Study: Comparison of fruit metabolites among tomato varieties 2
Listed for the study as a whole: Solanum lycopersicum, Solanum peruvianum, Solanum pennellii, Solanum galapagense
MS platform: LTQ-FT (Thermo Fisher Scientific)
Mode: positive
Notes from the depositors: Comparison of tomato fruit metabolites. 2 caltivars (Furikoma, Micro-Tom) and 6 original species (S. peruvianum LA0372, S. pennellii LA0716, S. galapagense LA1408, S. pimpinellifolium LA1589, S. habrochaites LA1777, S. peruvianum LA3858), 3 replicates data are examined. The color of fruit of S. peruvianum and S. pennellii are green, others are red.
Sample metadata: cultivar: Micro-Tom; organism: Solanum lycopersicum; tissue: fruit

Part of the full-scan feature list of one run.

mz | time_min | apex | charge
526.295 | 22.24 | 3.4e5 | 2
457.157 | 22.24 | 2.1e5 | -
517.773 | 22.24 | 1.6e5 | 2
872.508 | 22.24 | 9.4e4 | 1
436.755 | 22.24 | 7.7e4 | -
435.129 | 22.39 | 1.5e6 | 1
435.123 | 22.39 | 2.1e5 | 1
869.254 | 22.39 | 1.7e5 | -
765.556 | 22.45 | 2.9e5 | -
765.757 | 22.45 | 2.2e5 | -
765.356 | 22.45 | 2.1e5 | 1
683.186 | 22.45 | 2.0e5 | 1
956.692 | 22.45 | 1.9e5 | -
956.442 | 22.45 | 1.7e5 | 2
765.957 | 22.45 | 1.5e5 | -
957.193 | 22.45 | 9.6e4 | -
765.156 | 22.45 | 8.6e4 | -
766.158 | 22.45 | 8.3e4 | -
142.098 | 22.45 | 8.1e4 | -
956.192 | 22.45 | 8.0e4 | -
235.181 | 22.48 | 3.5e5 | -
834.383 | 22.48 | 2.1e5 | -
834.583 | 22.48 | 1.6e5 | -
834.183 | 22.48 | 1.5e5 | 1
834.784 | 22.48 | 1.2e5 | -
1042.726 | 22.48 | 9.7e4 | -
834.984 | 22.48 | 8.0e4 | -
1042.477 | 22.48 | 7.9e4 | 2
235.181 | 22.60 | 3.5e5 | -
1010.709 | 22.60 | 8.5e4 | 2
378.035 | 22.63 | 4.0e5 | -
376.039 | 22.63 | 3.9e5 | -
808.767 | 22.63 | 1.4e5 | -
808.968 | 22.63 | 1.3e5 | -
808.567 | 22.63 | 1.1e5 | -
809.168 | 22.63 | 7.6e4 | -
465.140 | 22.67 | 1.7e5 | 1
449.202 | 22.67 | 7.0e4 | -
610.286 | 22.77 | 1.3e5 | -
847.230 | 22.91 | 9.3e4 | -
513.197 | 22.91 | 8.0e4 | -
609.282 | 22.94 | 3.8e5 | -
235.181 | 22.94 | 3.3e5 | -
810.919 | 22.94 | 1.7e5 | -
235.181 | 23.01 | 3.6e5 | -
1048.571 | 23.01 | 1.6e5 | 1
811.420 | 23.01 | 7.7e4 | -
457.207 | 23.04 | 2.1e5 | 1
380.033 | 23.07 | 1.1e5 | -
376.039 | 23.10 | 3.8e5 | -
810.417 | 23.10 | 2.0e5 | -
378.036 | 23.13 | 3.6e5 | -
1094.493 | 23.16 | 1.7e5 | -
376.042 | 23.22 | 2.6e5 | -
378.038 | 23.22 | 2.4e5 | -
1093.259 | 23.25 | 5.0e6 | 1
1093.757 | 23.25 | 3.2e6 | 1
1093.011 | 23.25 | 3.0e6 | 2
1093.228 | 23.25 | 1.5e6 | 1
1092.982 | 23.25 | 1.5e6 | 1
1092.764 | 23.25 | 9.9e5 | -
1093.476 | 23.25 | 8.4e5 | -
1092.741 | 23.25 | 4.9e5 | -
1093.725 | 23.25 | 4.8e5 | 1
1456.697 | 23.25 | 1.7e5 | 3
1092.701 | 23.28 | 1.3e5 | -
142.098 | 23.28 | 1.0e5 | -
1107.277 | 23.30 | 8.8e4 | -
235.181 | 23.33 | 3.2e5 | -
435.130 | 23.36 | 6.6e5 | 1
1216.042 | 23.36 | 7.6e4 | -
1107.503 | 23.39 | 1.1e6 | 2
1107.254 | 23.39 | 8.0e5 | 2
1107.006 | 23.39 | 3.1e5 | -
1107.715 | 23.39 | 8.6e4 | -
679.300 | 23.47 | 4.5e5 | 1
380.033 | 23.47 | 1.1e5 | -
827.263 | 23.50 | 6.4e5 | 1
457.208 | 23.50 | 2.8e5 | 1
521.129 | 23.53 | 1.7e6 | 1
521.121 | 23.53 | 2.2e5 | 1
1041.256 | 23.53 | 8.1e4 | -
235.181 | 23.56 | 3.6e5 | 1
1164.040 | 23.56 | 7.4e4 | 2
235.181 | 23.62 | 3.5e5 | 1
235.181 | 23.68 | 3.5e5 | 1
343.169 | 23.68 | 8.0e4 | -
551.140 | 23.78 | 3.6e5 | 1
235.180 | 23.81 | 3.8e5 | -
521.129 | 23.88 | 8.3e4 | -
677.282 | 23.91 | 8.2e4 | -
376.039 | 23.94 | 3.7e5 | 1
811.266 | 24.29 | 1.2e5 | 1
376.039 | 24.32 | 3.6e5 | -
488.176 | 24.32 | 7.4e4 | -
235.181 | 24.39 | 3.6e5 | -
380.033 | 24.54 | 1.1e5 | -
235.180 | 24.64 | 3.6e5 | -
224.186 | 24.96 | 8.6e4 | 1
207.159 | 25.05 | 1.0e5 | -
